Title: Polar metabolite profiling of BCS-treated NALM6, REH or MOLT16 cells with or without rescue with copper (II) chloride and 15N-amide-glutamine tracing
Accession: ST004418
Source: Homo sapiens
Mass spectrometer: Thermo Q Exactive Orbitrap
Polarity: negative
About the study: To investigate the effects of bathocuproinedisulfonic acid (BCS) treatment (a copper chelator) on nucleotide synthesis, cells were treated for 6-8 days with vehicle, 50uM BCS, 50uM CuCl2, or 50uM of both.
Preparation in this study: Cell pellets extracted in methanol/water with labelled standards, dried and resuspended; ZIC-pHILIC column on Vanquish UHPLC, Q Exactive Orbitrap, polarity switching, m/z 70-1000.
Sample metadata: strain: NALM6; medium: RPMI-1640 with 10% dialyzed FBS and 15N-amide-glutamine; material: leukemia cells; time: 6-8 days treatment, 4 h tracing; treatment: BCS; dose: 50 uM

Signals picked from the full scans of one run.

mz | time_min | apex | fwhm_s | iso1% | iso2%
101.990 | 19.14 | 2.9e5 | 16 | - | -
295.038 | 19.14 | 2.7e5 | 22 | - | -
271.938 | 19.14 | 2.2e5 | 14 | - | -
648.119 | 19.14 | 2.0e5 | 27 | - | -
354.860 | 19.14 | 1.8e5 | 13 | - | -
417.862 | 19.14 | 1.7e5 | 10 | - | -
254.929 | 19.14 | 1.5e5 | 10 | - | -
313.918 | 19.14 | 1.3e5 | 12 | - | -
334.870 | 19.16 | 1.8e5 | 14 | - | -
950.686 | 19.17 | 1.1e6 | 22 | - | -
162.969 | 19.17 | 1.1e6 | 20 | - | -
767.414 | 19.17 | 9.7e5 | 22 | - | -
334.918 | 19.17 | 7.3e5 | 29 | - | -
707.771 | 19.17 | 3.6e5 | 26 | - | -
661.449 | 19.17 | 3.5e5 | 13 | - | -
372.894 | 19.17 | 3.4e5 | 5 | - | -
388.888 | 19.17 | 2.7e5 | 8 | - | -
220.919 | 19.17 | 2.2e5 | 16 | - | -
655.790 | 19.17 | 1.9e5 | 8 | - | -
646.788 | 19.17 | 1.8e5 | 19 | - | -
574.820 | 19.17 | 1.8e5 | 9 | - | -
439.863 | 19.17 | 1.8e5 | 12 | - | -
540.821 | 19.17 | 1.7e5 | 13 | - | -
253.928 | 19.17 | 1.7e5 | 9 | - | -
72.535 | 19.17 | 1.4e5 | 16 | - | -
667.283 | 19.17 | 1.3e5 | 14 | - | -
294.918 | 19.19 | 4.3e5 | 25 | - | -
944.021 | 19.19 | 7.1e5 | 26 | - | -
898.707 | 19.19 | 3.8e5 | 12 | - | -
838.392 | 19.19 | 3.4e5 | 17 | - | -
790.073 | 19.19 | 3.2e5 | 7 | - | -
384.876 | 19.19 | 2.8e5 | 7 | - | -
123.005 | 19.19 | 2.8e5 | 33 | - | -
356.904 | 19.19 | 2.4e5 | 9 | - | -
369.386 | 19.19 | 2.3e5 | 4 | - | -
383.889 | 19.19 | 1.6e5 | 26 | - | -
367.906 | 19.19 | 1.6e5 | 12 | - | -
641.776 | 19.19 | 1.1e5 | 9 | - | -
684.109 | 19.21 | 1.3e5 | 12 | - | -
878.210 | 19.22 | 5.2e5 | 29 | - | -
162.971 | 19.22 | 3.7e5 | 9 | - | -
188.949 | 19.22 | 3.7e5 | 27 | - | -
813.736 | 19.22 | 3.1e5 | 12 | - | -
754.417 | 19.22 | 3.1e5 | 9 | - | -
99.009 | 19.22 | 3.1e5 | 16 | - | -
246.943 | 19.22 | 2.9e5 | 6 | - | -
256.237 | 19.22 | 2.5e5 | 3 | - | -
76.200 | 19.22 | 1.6e5 | 7 | - | -
478.858 | 19.22 | 1.5e5 | 18 | - | -
146.988 | 19.22 | 1.5e5 | 6 | - | -
161.011 | 19.22 | 1.4e5 | 6 | - | -
400.826 | 19.24 | 1.2e5 | 7 | - | -
122.964 | 19.24 | 3.5e5 | 6 | - | -
984.676 | 19.24 | 2.6e5 | 7 | - | -
719.096 | 19.24 | 2.0e5 | 17 | - | -
102.990 | 19.24 | 1.9e5 | 19 | - | -
182.990 | 19.24 | 1.7e5 | 9 | - | -
188.873 | 19.26 | 1.9e5 | 14 | - | -
162.907 | 19.29 | 5.1e5 | 14 | - | -
873.712 | 19.29 | 4.5e5 | 13 | - | -
228.842 | 19.29 | 4.2e5 | 13 | - | -
168.963 | 19.29 | 3.5e5 | 36 | - | -
122.933 | 19.29 | 2.4e5 | 20 | - | -
334.737 | 19.29 | 2.2e5 | 13 | - | -
294.772 | 19.29 | 2.1e5 | 13 | - | -
229.022 | 19.29 | 2.0e5 | 3 | - | -
335.055 | 19.29 | 1.3e5 | 3 | - | -
386.881 | 19.31 | 1.3e5 | 6 | - | -
122.973 | 19.31 | 2.2e5 | 13 | - | -
295.036 | 19.31 | 1.7e5 | 3 | - | -
356.885 | 19.31 | 1.2e5 | 3 | - | -
294.766 | 19.31 | 1.2e5 | 4 | - | -
860.716 | 19.34 | 2.2e5 | 6 | - | -
182.006 | 19.34 | 1.5e5 | 10 | - | -
188.957 | 19.34 | 1.5e5 | 12 | - | -
162.955 | 19.36 | 5.8e5 | 13 | - | -
163.017 | 19.36 | 3.5e5 | 9 | - | -
188.932 | 19.36 | 2.4e5 | 15 | - | -
439.863 | 19.36 | 1.5e5 | 6 | - | -
162.906 | 19.39 | 3.0e5 | 10 | - | -
944.021 | 19.41 | 4.0e5 | 7 | - | -
122.965 | 19.41 | 2.2e5 | 6 | - | -
838.724 | 19.41 | 1.7e5 | 10 | - | -
895.703 | 19.43 | 1.5e5 | 9 | - | -
180.959 | 19.43 | 1.1e5 | 22 | - | -
860.381 | 19.46 | 2.4e5 | 12 | - | -
873.713 | 19.46 | 1.5e5 | 9 | - | -
909.034 | 19.46 | 1.1e5 | 9 | - | -
803.404 | 19.48 | 1.6e5 | 10 | - | -
246.930 | 19.48 | 1.1e5 | 19 | - | -
860.715 | 19.51 | 1.7e5 | 7 | - | -
754.418 | 19.51 | 1.4e5 | 10 | - | -
122.965 | 19.51 | 1.2e5 | 12 | - | -
200.959 | 19.53 | 2.1e5 | 31 | - | -
885.695 | 19.53 | 1.9e5 | 9 | - | -
163.017 | 19.53 | 1.4e5 | 9 | - | -
900.693 | 19.53 | 1.3e5 | 7 | - | -
799.727 | 19.56 | 2.7e5 | 9 | - | -
794.729 | 19.56 | 2.0e5 | 6 | - | -
808.059 | 19.56 | 1.6e5 | 6 | - | -
